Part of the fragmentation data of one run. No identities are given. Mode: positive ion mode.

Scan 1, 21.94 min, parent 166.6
MZ | relative abundance
---: | ---:
119.8 | 9999
152.5 | 8520
148.9 | 7148
166.6 | 6894
164.6 | 4067
134.7 | 3374
120.9 | 2607
146.7 | 2495
154.9 | 1560
156.9 | 1047
121.8 | 818
74.7 | 600
133.7 | 532
108.9 | 496

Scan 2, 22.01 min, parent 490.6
MZ | relative abundance
---: | ---:
378.7 | 9999
266.5 | 4013
280.5 | 3252
409.4 | 2519
463.4 | 2170
460.3 | 2116
448.7 | 1819
362.5 | 1792
414.6 | 1555
427.0 | 1503
410.2 | 1306
368.4 | 1277
328.0 | 1031
294.1 | 983
394.3 | 861
363.9 | 790
350.4 | 662
408.2 | 654

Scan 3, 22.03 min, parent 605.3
MZ | relative abundance
---: | ---:
549.3 | 9999
425.6 | 7177
493.0 | 6376
595.0 | 4746
605.0 | 3591
369.5 | 2167
418.8 | 2081
596.0 | 1579
417.8 | 1276
410.2 | 1236
440.2 | 1206
437.0 | 1032
478.0 | 884
328.0 | 831
314.1 | 757
571.7 | 720
334.9 | 679
222.8 | 559

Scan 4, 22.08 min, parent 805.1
MZ | relative abundance
---: | ---:
412.9 | 9999
414.0 | 8715
665.0 | 1365
505.7 | 995
331.8 | 668
788.2 | 654
787.1 | 556
758.1 | 450
805.1 | 449

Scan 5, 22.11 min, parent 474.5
MZ | relative abundance
---: | ---:
366.2 | 9999
352.3 | 9179
380.3 | 8715
334.6 | 6591
394.4 | 5502
348.6 | 3364
362.8 | 2805
365.2 | 1385
474.9 | 1245
316.8 | 1149
351.3 | 1111
393.8 | 1056
379.3 | 861
393.2 | 759
347.1 | 633
426.2 | 610
350.6 | 603
349.8 | 593

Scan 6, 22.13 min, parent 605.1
MZ | relative abundance
---: | ---:
492.8 | 9999
549.0 | 8910
604.8 | 5283
595.0 | 3427
425.6 | 2519
482.8 | 2431
463.6 | 2138
590.0 | 1599
369.6 | 1461
329.4 | 1449
396.8 | 1256
258.0 | 1193
459.3 | 1156
439.2 | 950
523.3 | 837
572.8 | 824
495.4 | 525
418.3 | 422

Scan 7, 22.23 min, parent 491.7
MZ | relative abundance
---: | ---:
378.7 | 9999
410.2 | 4631
491.9 | 4240
266.7 | 4065
411.7 | 2907
379.7 | 2883
448.3 | 2416
397.3 | 2322
340.5 | 2157
311.0 | 1651
421.3 | 1597
352.5 | 1412
383.0 | 1313
417.8 | 1266
430.6 | 1222
476.1 | 1183
285.0 | 1047
368.4 | 1007

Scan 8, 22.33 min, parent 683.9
MZ | relative abundance
---: | ---:
428.7 | 9999
358.4 | 6918
354.8 | 2159
459.9 | 855
372.4 | 655
356.5 | 565
460.6 | 540
602.7 | 506
284.6 | 499
224.8 | 487

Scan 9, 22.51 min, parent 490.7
MZ | relative abundance
---: | ---:
378.7 | 9999
266.6 | 9652
410.4 | 5087
248.7 | 4792
396.5 | 3798
468.3 | 2051
362.8 | 1854
474.0 | 1406
377.9 | 1111
406.8 | 1064
218.4 | 1013
244.3 | 968
298.1 | 895
446.7 | 845
426.9 | 648
313.8 | 641
249.6 | 503
426.1 | 488

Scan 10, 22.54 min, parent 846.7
MZ | relative abundance
---: | ---:
814.2 | 9999
680.9 | 8964
698.7 | 7820
591.0 | 5071
730.1 | 4796
844.9 | 3555
781.7 | 3509
748.8 | 3452
454.4 | 2511
798.2 | 2401
520.4 | 2361
396.8 | 1961
509.3 | 1838
477.4 | 1052
786.0 | 746

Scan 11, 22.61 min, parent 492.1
MZ | relative abundance
---: | ---:
379.8 | 9999
411.4 | 9370
397.2 | 7373
266.8 | 7367
491.9 | 5870
378.7 | 5753
326.0 | 4787
186.8 | 4463
334.7 | 4318
446.0 | 4263
236.8 | 3880
410.4 | 3069
490.5 | 2909
352.3 | 2623
443.2 | 2054
401.0 | 1971
435.1 | 1871
407.4 | 1479

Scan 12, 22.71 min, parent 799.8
MZ | relative abundance
---: | ---:
800.1 | 9999
763.2 | 8429
790.8 | 6654
478.0 | 6604
604.2 | 6358
427.6 | 5692
603.3 | 5611
733.0 | 3820
730.5 | 3306
783.8 | 2800
682.0 | 1905
701.1 | 1235

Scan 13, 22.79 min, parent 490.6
MZ | relative abundance
---: | ---:
266.5 | 9999
378.7 | 5820
409.8 | 4509
418.8 | 1633
471.4 | 1368
389.5 | 1318
248.1 | 1156
350.3 | 1048
294.4 | 1031
403.4 | 1019
425.7 | 925
249.1 | 909
298.4 | 806
385.1 | 647
267.2 | 559
284.3 | 543
401.5 | 510

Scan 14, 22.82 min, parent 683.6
MZ | relative abundance
---: | ---:
428.7 | 9999
358.3 | 5117
354.7 | 1876
372.3 | 1319
621.4 | 549
340.8 | 548
488.5 | 526
312.4 | 516
489.9 | 484
460.6 | 449
294.7 | 446
324.9 | 439
298.6 | 437
288.3 | 403

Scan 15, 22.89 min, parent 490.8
MZ | relative abundance
---: | ---:
378.5 | 9999
266.7 | 6713
410.4 | 2834
465.7 | 2347
473.9 | 1648
364.8 | 1581
408.9 | 1556
465.0 | 1455
240.4 | 1452
426.0 | 1240
298.4 | 1192
490.7 | 1044
385.7 | 970
334.9 | 931
396.3 | 764
248.5 | 741
283.9 | 739
457.2 | 717

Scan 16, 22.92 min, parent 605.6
MZ | relative abundance
---: | ---:
549.1 | 9999
493.0 | 9770
425.5 | 6303
595.1 | 3750
369.7 | 1958
596.0 | 1532
605.7 | 1305
549.7 | 1066
482.8 | 1039
426.2 | 970
371.9 | 934
463.2 | 876
446.7 | 829
478.2 | 688
402.3 | 643
250.5 | 547
437.8 | 510
297.4 | 492

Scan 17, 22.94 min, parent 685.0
MZ | relative abundance
---: | ---:
428.8 | 9999
429.8 | 8280
358.3 | 4509
685.1 | 1992
354.8 | 1352
573.1 | 1035
489.7 | 959
444.6 | 909
284.5 | 850
359.6 | 848
529.2 | 703
445.8 | 633
387.4 | 522
283.4 | 517
604.5 | 509
341.1 | 473
267.1 | 467
389.5 | 412

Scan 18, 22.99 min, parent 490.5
MZ | relative abundance
---: | ---:
378.6 | 9999
266.7 | 5073
468.1 | 2293
410.2 | 1704
265.5 | 1645
420.2 | 1644
344.9 | 1383
253.7 | 1349
377.5 | 1136
454.3 | 1131
407.2 | 1006
425.7 | 983
463.2 | 972
350.5 | 875
330.4 | 870
396.2 | 817
329.6 | 730
480.8 | 710

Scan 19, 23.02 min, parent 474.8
MZ | relative abundance
---: | ---:
380.3 | 9999
352.3 | 9677
394.3 | 9218
366.2 | 8695
334.6 | 8559
362.9 | 3398
348.6 | 2922
474.9 | 2693
379.2 | 2276
351.3 | 1725
362.2 | 1246
393.5 | 1214
316.9 | 1091
333.9 | 918
412.3 | 911
364.8 | 873
350.1 | 731
378.1 | 666

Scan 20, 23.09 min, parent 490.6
MZ | relative abundance
---: | ---:
266.6 | 9999
378.6 | 6142
490.6 | 3925
395.1 | 2856
377.7 | 2588
461.6 | 1921
459.3 | 1904
408.5 | 1803
284.4 | 1737
472.9 | 1506
396.2 | 1312
376.7 | 1233
364.2 | 1043
409.7 | 1034
433.6 | 1013
370.4 | 811
416.3 | 788
468.0 | 777

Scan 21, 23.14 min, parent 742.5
MZ | relative abundance
---: | ---:
742.3 | 9999
695.5 | 8856
679.1 | 7790
628.1 | 7320
710.3 | 7140
661.3 | 5038
642.4 | 4540
619.9 | 4395
295.7 | 4352
623.0 | 4349
688.4 | 4149
739.3 | 1521
559.8 | 1461
639.7 | 1167
723.9 | 1063

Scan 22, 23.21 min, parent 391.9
MZ | relative abundance
---: | ---:
278.6 | 9999
148.9 | 9633
166.7 | 4587
260.4 | 2951
259.6 | 782
162.9 | 580
112.4 | 500
180.6 | 435

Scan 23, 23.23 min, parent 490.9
MZ | relative abundance
---: | ---:
378.8 | 9999
266.7 | 5717
409.6 | 3852
410.4 | 3469
370.1 | 2396
490.9 | 2178
378.2 | 2103
404.2 | 1914
319.4 | 1546
475.6 | 1394
366.1 | 1355
459.0 | 1328
364.6 | 1322
395.3 | 1302
438.7 | 1053
472.2 | 992
248.4 | 855
433.8 | 734

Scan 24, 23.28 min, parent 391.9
MZ | relative abundance
---: | ---:
148.9 | 9999
278.6 | 9750
166.7 | 5966
260.3 | 3134
180.6 | 491
279.5 | 470

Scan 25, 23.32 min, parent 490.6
MZ | relative abundance
---: | ---:
378.9 | 9999
266.5 | 4826
384.6 | 3955
297.2 | 3056
410.1 | 2915
377.9 | 2044
293.7 | 2002
298.4 | 1804
480.5 | 1239
265.6 | 1200
334.2 | 871
267.3 | 836
412.7 | 815
425.6 | 761
359.5 | 665
325.1 | 643
149.0 | 575
244.3 | 518

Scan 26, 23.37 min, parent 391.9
MZ | relative abundance
---: | ---:
148.9 | 9999
278.7 | 8012
166.7 | 4001
260.3 | 2954
180.6 | 519
162.8 | 425

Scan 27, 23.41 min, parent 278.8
MZ | relative abundance
---: | ---:
166.6 | 9999
204.4 | 7123
148.8 | 6161
261.7 | 3017
232.6 | 2267
84.8 | 1286
260.9 | 561
158.7 | 487
259.6 | 464

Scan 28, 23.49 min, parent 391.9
MZ | relative abundance
---: | ---:
278.6 | 9999
148.9 | 9325
166.6 | 5322
260.4 | 3022
162.8 | 601
279.7 | 442
259.5 | 415
149.8 | 405

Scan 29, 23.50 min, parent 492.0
MZ | relative abundance
---: | ---:
378.7 | 9999
397.1 | 4760
411.4 | 4431
266.7 | 3508
379.8 | 2810
348.7 | 2697
456.7 | 2680
335.5 | 2082
410.7 | 2044
361.5 | 1937
236.5 | 1930
426.5 | 1592
283.8 | 1556
300.1 | 1459
312.4 | 1445
368.8 | 1376
351.3 | 1290
394.1 | 1146

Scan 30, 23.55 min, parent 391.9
MZ | relative abundance
---: | ---:
148.9 | 9999
278.7 | 8920
166.6 | 5532
260.3 | 3257
278.0 | 609
112.4 | 584
259.1 | 573
162.8 | 400

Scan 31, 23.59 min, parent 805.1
MZ | relative abundance
---: | ---:
413.0 | 9999
414.0 | 9110
343.1 | 801
759.2 | 588
754.6 | 507
480.5 | 421
716.1 | 415

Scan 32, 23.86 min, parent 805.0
MZ | relative abundance
---: | ---:
414.0 | 9999
413.0 | 8764
805.2 | 588
492.0 | 548
279.6 | 504
742.5 | 472

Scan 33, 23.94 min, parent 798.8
MZ | relative abundance
---: | ---:
799.0 | 9999
723.2 | 8847
379.3 | 5845
774.6 | 5752
713.9 | 5362
652.1 | 5269
787.5 | 4400
752.8 | 3868
565.0 | 3200
773.2 | 2912
671.2 | 2435
692.8 | 1919
779.5 | 1670
372.8 | 1420
502.7 | 972
740.6 | 735

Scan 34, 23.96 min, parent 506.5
MZ | relative abundance
---: | ---:
194.9 | 9999
475.3 | 8041
393.4 | 6303
464.4 | 4907
446.4 | 4514
431.9 | 4218
425.3 | 3108
306.2 | 2915
375.3 | 2737
243.0 | 2600
474.3 | 2575
426.7 | 2181
389.4 | 2126
335.7 | 1883
458.5 | 1754
469.0 | 1694
392.2 | 1545
460.8 | 1516

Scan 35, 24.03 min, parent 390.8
MZ | relative abundance
---: | ---:
148.9 | 9999
278.6 | 7021
166.7 | 4992
260.5 | 1366
259.9 | 721

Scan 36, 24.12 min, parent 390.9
MZ | relative abundance
---: | ---:
148.9 | 9999
278.7 | 8153
166.7 | 4575
260.4 | 2306
162.9 | 497
277.9 | 425

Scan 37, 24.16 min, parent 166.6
MZ | relative abundance
---: | ---:
119.7 | 9999
134.6 | 7065
152.4 | 5818
148.9 | 5226
148.2 | 4543
166.6 | 2576
133.6 | 1684
151.5 | 1168
74.8 | 946
162.8 | 657

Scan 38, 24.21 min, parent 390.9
MZ | relative abundance
---: | ---:
148.9 | 9999
278.6 | 7568
166.7 | 5156
260.4 | 1597
180.7 | 668
162.8 | 456

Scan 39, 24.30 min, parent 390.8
MZ | relative abundance
---: | ---:
148.9 | 9999
278.6 | 6801
166.7 | 5302
260.5 | 1380
162.9 | 506

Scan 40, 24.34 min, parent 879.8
MZ | relative abundance
---: | ---:
505.5 | 9999
718.0 | 9537
699.8 | 6397
506.3 | 6091
521.0 | 4441
489.1 | 3419
709.5 | 3283
376.7 | 2892
805.8 | 2525
563.9 | 1761
739.3 | 1679
851.7 | 1333
879.8 | 1165
848.2 | 1142
844.0 | 1029
781.4 | 976
862.4 | 644
610.6 | 583

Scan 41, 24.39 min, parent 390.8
MZ | relative abundance
---: | ---:
148.8 | 9999
278.6 | 8036
166.6 | 6318
260.3 | 1605
162.9 | 850
180.7 | 478

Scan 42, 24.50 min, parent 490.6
MZ | relative abundance
---: | ---:
266.6 | 9999
378.6 | 9115
408.7 | 3471
410.1 | 3410
426.1 | 3020
433.8 | 2580
377.6 | 2021
280.4 | 1911
490.9 | 1165
480.7 | 1079
364.1 | 1014
276.9 | 781
364.9 | 739
265.2 | 727
457.5 | 685
420.1 | 652
230.7 | 606
393.3 | 560

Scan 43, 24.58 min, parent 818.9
MZ | relative abundance
---: | ---:
560.4 | 9999
755.0 | 7099
818.9 | 7007
803.9 | 3902
402.5 | 3897
533.8 | 2695
800.6 | 1941
660.5 | 1502
773.4 | 1106
737.9 | 891
478.1 | 806
427.9 | 787
521.3 | 767
536.2 | 717
705.3 | 667

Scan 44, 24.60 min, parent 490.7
MZ | relative abundance
---: | ---:
378.7 | 9999
266.7 | 6035
293.9 | 2783
409.7 | 1966
490.8 | 1617
280.6 | 1568
480.5 | 1531
377.7 | 1316
472.6 | 1300
468.0 | 1003
380.3 | 970
475.0 | 580
295.8 | 559
401.2 | 515
298.4 | 507
284.2 | 497
223.5 | 489
396.6 | 476

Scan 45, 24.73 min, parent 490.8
MZ | relative abundance
---: | ---:
378.6 | 9999
266.6 | 8261
409.6 | 5454
490.9 | 3657
410.2 | 3156
427.0 | 2301
471.8 | 1789
298.4 | 1758
472.9 | 1661
377.5 | 1454
408.7 | 1351
395.9 | 1155
280.6 | 1150
297.6 | 947
265.3 | 854
449.3 | 618
279.9 | 617
392.6 | 588

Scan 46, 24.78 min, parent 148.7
MZ | relative abundance
---: | ---:
116.5 | 9999
148.8 | 2282
134.4 | 2270
92.8 | 430

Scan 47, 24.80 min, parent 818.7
MZ | relative abundance
---: | ---:
793.6 | 9999
760.4 | 6800
802.8 | 4552
698.0 | 3725
707.5 | 3185
470.1 | 2404
732.3 | 2238
747.1 | 1116
803.9 | 914

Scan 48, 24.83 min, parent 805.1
MZ | relative abundance
---: | ---:
414.0 | 9999
413.0 | 7441
757.9 | 1338
709.3 | 1051
649.1 | 995
678.5 | 666
705.2 | 554
624.5 | 499
601.3 | 417
776.6 | 401

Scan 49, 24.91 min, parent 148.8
MZ | relative abundance
---: | ---:
116.5 | 9999
148.7 | 2312
134.5 | 2148

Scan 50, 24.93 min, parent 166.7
MZ | relative abundance
---: | ---:
119.8 | 9999
134.4 | 8446
166.7 | 6622
148.4 | 5955
149.0 | 5576
121.0 | 3311
133.6 | 2999
152.5 | 2100
137.4 | 792
80.8 | 768

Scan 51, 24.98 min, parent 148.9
MZ | relative abundance
---: | ---:
116.5 | 9999
148.7 | 3676
134.3 | 2365
129.7 | 954
117.2 | 498

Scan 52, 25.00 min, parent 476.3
MZ | relative abundance
---: | ---:
476.0 | 9999
353.2 | 8300
380.4 | 6254
335.6 | 6137
395.4 | 5205
381.3 | 5009
367.5 | 4375
352.2 | 4145
334.4 | 3801
363.6 | 2944
349.9 | 2719
394.7 | 2458
366.0 | 2428
379.3 | 1993
393.9 | 1893
362.4 | 1889
366.7 | 1437
392.4 | 1188

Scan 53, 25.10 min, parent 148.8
MZ | relative abundance
---: | ---:
116.5 | 9999
134.4 | 4279
148.7 | 3808
129.7 | 525
72.7 | 413

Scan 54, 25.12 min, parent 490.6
MZ | relative abundance
---: | ---:
378.6 | 9999
266.6 | 7280
364.8 | 2334
490.9 | 1534
350.6 | 1518
420.8 | 1509
475.5 | 1439
472.1 | 1230
410.2 | 1226
384.3 | 1197
348.8 | 1138
403.5 | 1131
476.2 | 959
284.6 | 907
396.1 | 875
348.2 | 864
368.0 | 860
365.5 | 782

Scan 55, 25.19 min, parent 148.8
MZ | relative abundance
---: | ---:
116.5 | 9999
148.7 | 1827
134.5 | 1784
84.8 | 550
129.7 | 530
147.1 | 430
101.5 | 428

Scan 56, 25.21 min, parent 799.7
MZ | relative abundance
---: | ---:
799.8 | 9999
764.9 | 3303
569.9 | 2956
671.1 | 2007
672.2 | 1566
573.5 | 826
791.1 | 785
546.8 | 699
756.5 | 623
609.7 | 546
767.3 | 540

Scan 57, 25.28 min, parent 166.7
MZ | relative abundance
---: | ---:
148.7 | 9999
119.8 | 9281
134.5 | 8212
152.2 | 7363
166.6 | 2722
122.9 | 2507
95.6 | 1421
149.5 | 750
120.8 | 650

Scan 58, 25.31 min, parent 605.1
MZ | relative abundance
---: | ---:
549.0 | 9999
492.9 | 8212
595.1 | 4399
604.9 | 3737
549.8 | 1883
573.1 | 1461
384.5 | 1269
482.7 | 1248
369.6 | 1178
547.9 | 1109
362.0 | 1045
478.2 | 1037
423.6 | 1019
493.9 | 1017
491.9 | 962
418.2 | 933
496.7 | 637
409.3 | 588

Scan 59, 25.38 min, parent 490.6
MZ | relative abundance
---: | ---:
378.7 | 9999
409.6 | 4834
266.6 | 4680
472.0 | 2228
434.1 | 1720
463.8 | 1490
468.6 | 1487
377.9 | 1428
265.6 | 1391
444.6 | 1329
183.8 | 1256
393.7 | 1100
386.4 | 1077
402.5 | 825
473.1 | 810
280.5 | 793
326.8 | 752
298.4 | 737

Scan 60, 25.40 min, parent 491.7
MZ | relative abundance
---: | ---:
378.6 | 9999
266.7 | 5790
396.9 | 4108
411.3 | 3283
366.0 | 2729
334.8 | 2622
475.0 | 2297
442.9 | 1949
410.3 | 1866
469.5 | 1583
348.0 | 1550
267.5 | 1361
348.6 | 1324
409.7 | 1205
379.7 | 1165
436.3 | 901
440.4 | 884
361.7 | 832

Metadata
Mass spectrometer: LCQ Advantage
Study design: Pseudomonas aeruginosa PA14 was grown with or without the bile acid taurolithocholic acid (TLCA) to see how it alters specialized metabolism. Extracts were separated into fractions A-G and analysed by tandem MS, with media-only and media plus TLCA controls.
Run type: medium control
Treatment: taurolithocholic acid (TLCA)
Dataset: Biofilm inhibitor taurolithocholic acid alters colony morphology, specialized metabolism, and virulence of Pseudomonas aeruginosa
